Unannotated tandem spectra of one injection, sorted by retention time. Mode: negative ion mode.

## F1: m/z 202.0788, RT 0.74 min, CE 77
(59.014,908) | (61.018,23) | (61.988,158) | (115.040,46) | (117.929,35) | (121.030,143) | (123.045,39) | (158.977,999) | (159.004,21) | (159.034,37) | (160.957,23) | (174.993,23)

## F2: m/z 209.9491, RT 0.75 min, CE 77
(61.988,999) | (209.949,276)

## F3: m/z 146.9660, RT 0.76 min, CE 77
(45.993,29) | (61.988,999)

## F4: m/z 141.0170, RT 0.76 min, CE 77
(59.014,999)

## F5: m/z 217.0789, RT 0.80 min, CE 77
(59.014,262) | (61.988,25) | (135.076,999) | (174.992,66)

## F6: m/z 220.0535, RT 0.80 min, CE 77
(61.988,999) | (101.981,54) | (135.076,178)

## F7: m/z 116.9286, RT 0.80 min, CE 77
(59.014,18) | (99.926,310) | (100.926,8) | (116.929,999)

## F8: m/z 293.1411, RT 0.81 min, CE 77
(135.076,999) | (174.993,21) | (175.068,63) | (220.147,35) | (221.155,57) | (236.106,51) | (274.881,34) | (293.141,21)

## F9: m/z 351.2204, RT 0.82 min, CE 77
(59.014,34) | (61.988,133) | (74.962,35) | (79.957,33) | (96.960,62) | (135.076,327) | (193.034,176) | (255.233,999) | (256.237,25)

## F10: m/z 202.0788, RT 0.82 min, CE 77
(59.014,195) | (61.988,22) | (65.950,20) | (71.988,20) | (117.929,47) | (121.030,61) | (135.076,94) | (137.941,32) | (158.977,999)

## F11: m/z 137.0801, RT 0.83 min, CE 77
(41.999,24) | (54.974,21) | (61.988,69) | (65.999,50) | (76.970,83) | (79.957,71) | (91.047,25) | (93.035,493) | (94.981,225) | (99.926,23) | (100.860,21) | (109.942,50) | (110.945,68) | (111.938,560) | (124.983,19) | (137.080,999)

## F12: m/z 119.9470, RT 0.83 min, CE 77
(45.993,30) | (61.988,370) | (79.957,999) | (89.966,27) | (119.947,21)

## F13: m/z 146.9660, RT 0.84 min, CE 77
(45.993,32) | (61.988,999)

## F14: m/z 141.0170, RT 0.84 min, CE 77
(59.014,999)

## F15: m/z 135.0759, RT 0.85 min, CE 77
(58.896,7) | (67.902,8) | (70.943,7) | (75.018,6) | (89.043,21) | (106.078,41) | (107.976,7) | (135.076,999)

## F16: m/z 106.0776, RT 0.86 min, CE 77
(44.073,12) | (59.997,170) | (106.078,999)

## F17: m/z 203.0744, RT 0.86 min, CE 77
(59.014,192) | (116.018,122) | (133.964,127) | (155.896,137) | (156.197,129) | (158.977,999) | (191.973,135)

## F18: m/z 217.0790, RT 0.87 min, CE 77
(59.014,115) | (61.988,23) | (135.076,999) | (174.993,23)

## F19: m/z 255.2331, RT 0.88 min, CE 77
(255.198,8) | (255.233,999) | (255.268,6)

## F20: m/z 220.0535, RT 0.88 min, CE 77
(61.988,999) | (101.981,64) | (135.076,181)

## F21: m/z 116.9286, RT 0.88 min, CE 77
(59.014,12) | (99.926,314) | (100.926,8) | (116.929,999)

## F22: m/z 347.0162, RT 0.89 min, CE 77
(59.014,32) | (61.988,77) | (74.962,54) | (89.949,30) | (135.076,999) | (144.962,481) | (146.966,23) | (188.952,330) | (193.035,598) | (228.944,30)

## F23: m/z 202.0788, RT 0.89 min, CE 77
(59.014,241) | (61.989,23) | (91.095,20) | (100.926,24) | (117.929,107) | (121.030,53) | (135.076,113) | (137.941,82) | (153.058,21) | (158.977,999) | (161.142,21) | (183.148,21)

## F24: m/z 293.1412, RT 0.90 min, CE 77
(135.076,999) | (175.068,57)

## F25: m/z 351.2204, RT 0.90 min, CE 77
(59.014,25) | (61.988,206) | (74.962,40) | (79.957,49) | (91.946,24) | (96.960,114) | (101.869,20) | (135.076,740) | (146.966,29) | (148.956,134) | (192.945,97) | (193.034,172) | (195.032,170) | (255.233,999) | (256.236,27) | (271.228,25)

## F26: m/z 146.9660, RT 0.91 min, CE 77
(45.993,32) | (61.988,999)

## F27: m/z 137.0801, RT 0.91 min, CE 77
(40.043,13) | (43.944,13) | (43.953,16) | (61.988,70) | (66.010,23) | (76.970,56) | (77.966,17) | (79.957,87) | (93.035,160) | (94.981,115) | (106.078,32) | (108.082,21) | (109.942,37) | (110.945,48) | (111.938,561) | (117.086,14) | (137.080,999)

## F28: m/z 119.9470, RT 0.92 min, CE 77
(45.993,26) | (61.988,406) | (79.957,999) | (89.966,28) | (119.947,30)

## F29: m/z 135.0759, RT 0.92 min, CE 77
(57.045,7) | (65.000,7) | (89.043,26) | (105.885,9) | (106.078,30) | (135.076,999)

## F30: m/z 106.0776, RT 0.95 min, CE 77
(40.905,13) | (59.997,182) | (101.129,12) | (106.078,999)

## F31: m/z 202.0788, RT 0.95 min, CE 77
(46.015,240) | (49.699,265) | (50.463,249) | (55.346,240) | (60.778,212) | (140.980,219) | (142.352,200) | (145.375,229) | (158.978,999) | (178.708,238) | (183.676,219)

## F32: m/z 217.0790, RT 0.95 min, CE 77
(59.014,122) | (61.988,35) | (72.009,38) | (91.040,25) | (135.076,999) | (142.991,29) | (173.072,38) | (174.993,23)

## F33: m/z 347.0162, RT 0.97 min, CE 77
(61.988,34) | (74.962,41) | (89.949,24) | (92.928,29) | (135.076,999) | (144.962,410) | (188.952,343) | (193.035,503) | (228.944,32)

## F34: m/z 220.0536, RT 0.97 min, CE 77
(61.988,999) | (101.981,83) | (135.076,182)

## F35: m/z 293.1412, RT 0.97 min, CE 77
(59.014,36) | (61.988,68) | (79.957,24) | (122.976,53) | (135.076,999) | (174.993,24) | (175.068,70)

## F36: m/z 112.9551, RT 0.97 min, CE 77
(40.019,24) | (41.003,441) | (68.996,999) | (79.957,96) | (84.993,146) | (95.952,778) | (112.955,161)

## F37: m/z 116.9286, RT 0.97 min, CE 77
(59.014,12) | (99.926,300) | (116.929,999)

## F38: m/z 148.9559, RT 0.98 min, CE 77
(61.988,954) | (63.993,999) | (79.958,471) | (93.054,142) | (118.908,468) | (121.030,404) | (127.159,110)

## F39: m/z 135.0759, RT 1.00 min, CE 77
(82.076,8) | (89.043,20) | (106.078,37) | (130.935,8) | (135.076,999)

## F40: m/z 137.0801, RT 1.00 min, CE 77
(41.999,28) | (52.012,17) | (58.030,20) | (61.988,68) | (64.970,27) | (66.010,28) | (69.919,20) | (76.970,60) | (79.957,360) | (80.965,18) | (93.035,77) | (94.981,119) | (109.942,43) | (110.946,57) | (111.938,469) | (121.938,18) | (137.080,999)

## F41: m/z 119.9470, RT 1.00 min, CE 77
(45.994,49) | (61.988,568) | (79.957,999) | (89.966,21) | (119.947,40)

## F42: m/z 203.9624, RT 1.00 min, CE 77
(56.034,72) | (61.988,273) | (123.902,93) | (135.076,149) | (159.981,103) | (160.957,306) | (160.974,78) | (163.840,67) | (203.962,999)

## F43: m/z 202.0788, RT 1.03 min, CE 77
(59.014,421) | (61.988,52) | (79.957,47) | (84.011,45) | (117.929,164) | (135.138,48) | (137.941,94) | (158.978,999)

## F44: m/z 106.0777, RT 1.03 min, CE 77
(45.014,17) | (59.997,284) | (106.078,999)

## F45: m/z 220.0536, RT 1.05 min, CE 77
(61.988,999) | (101.981,75) | (127.890,25) | (135.076,175) | (173.883,27)

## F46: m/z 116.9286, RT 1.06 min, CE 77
(59.014,9) | (99.926,323) | (100.926,6) | (116.929,999)

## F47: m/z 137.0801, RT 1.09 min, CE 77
(41.999,49) | (61.989,117) | (63.094,35) | (65.999,78) | (66.010,39) | (76.970,64) | (77.966,95) | (79.957,271) | (82.101,31) | (93.035,98) | (94.981,213) | (99.926,55) | (109.942,83) | (110.939,33) | (110.946,135) | (111.938,999) | (137.080,829)

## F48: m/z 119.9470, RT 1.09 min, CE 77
(45.994,70) | (61.988,691) | (79.957,999) | (89.966,30) | (91.059,28) | (119.947,45)

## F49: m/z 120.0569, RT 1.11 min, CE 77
(45.993,63) | (61.988,726) | (79.957,999) | (89.966,27) | (91.059,62) | (120.057,575)

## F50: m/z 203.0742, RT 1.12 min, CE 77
(51.426,837) | (53.667,970) | (54.434,742) | (54.655,825) | (55.730,877) | (60.853,806) | (60.933,830) | (61.796,834) | (70.274,889) | (79.780,739) | (130.533,999) | (189.404,862)

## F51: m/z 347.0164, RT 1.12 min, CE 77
(59.014,38) | (61.988,95) | (74.962,50) | (89.949,34) | (92.928,27) | (119.947,30) | (135.076,999) | (144.962,454) | (146.966,24) | (188.952,311) | (192.959,32) | (193.035,504) | (228.944,30)

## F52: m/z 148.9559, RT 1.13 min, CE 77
(61.988,999) | (63.993,861) | (79.958,412) | (118.908,592) | (121.030,726) | (122.976,231) | (125.831,128)

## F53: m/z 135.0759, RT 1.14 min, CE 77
(89.043,27) | (106.078,34) | (109.942,9) | (135.076,999)

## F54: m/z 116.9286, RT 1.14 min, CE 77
(59.014,9) | (73.029,9) | (99.926,304) | (100.926,10) | (116.929,999)

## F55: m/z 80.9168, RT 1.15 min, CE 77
(80.917,999) | (80.965,20)

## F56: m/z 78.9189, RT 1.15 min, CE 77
(78.919,999)

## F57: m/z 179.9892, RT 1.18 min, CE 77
(41.945,19) | (45.993,37) | (61.988,143) | (68.996,304) | (78.919,230) | (79.958,39) | (81.083,17) | (92.944,18) | (98.068,16) | (99.926,35) | (104.062,22) | (115.990,17) | (148.041,75) | (153.081,17) | (179.989,999)

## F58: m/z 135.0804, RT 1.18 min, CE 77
(41.999,42) | (49.000,40) | (55.910,36) | (61.988,53) | (66.010,55) | (76.970,111) | (78.919,586) | (79.958,114) | (90.047,42) | (93.035,143) | (94.981,161) | (99.926,60) | (110.946,83) | (111.938,999) | (124.058,38)

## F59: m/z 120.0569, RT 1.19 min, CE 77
(61.988,89) | (72.888,8) | (75.064,11) | (79.957,127) | (91.059,112) | (120.057,999)

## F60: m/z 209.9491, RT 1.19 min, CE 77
(61.988,999) | (209.949,243)

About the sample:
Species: Mus musculus
Mass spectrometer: Thermo orbitrap exploris 240
Study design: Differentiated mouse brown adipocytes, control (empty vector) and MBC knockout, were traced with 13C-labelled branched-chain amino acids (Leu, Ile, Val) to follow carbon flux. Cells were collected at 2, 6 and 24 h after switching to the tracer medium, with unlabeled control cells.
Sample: material: differentiated brown adipocytes; treatment: 13C-labelled BCAA (Leu, Ile, Val) tracer; time: 2 h; genotype: control (empty vector); Cell
Dataset: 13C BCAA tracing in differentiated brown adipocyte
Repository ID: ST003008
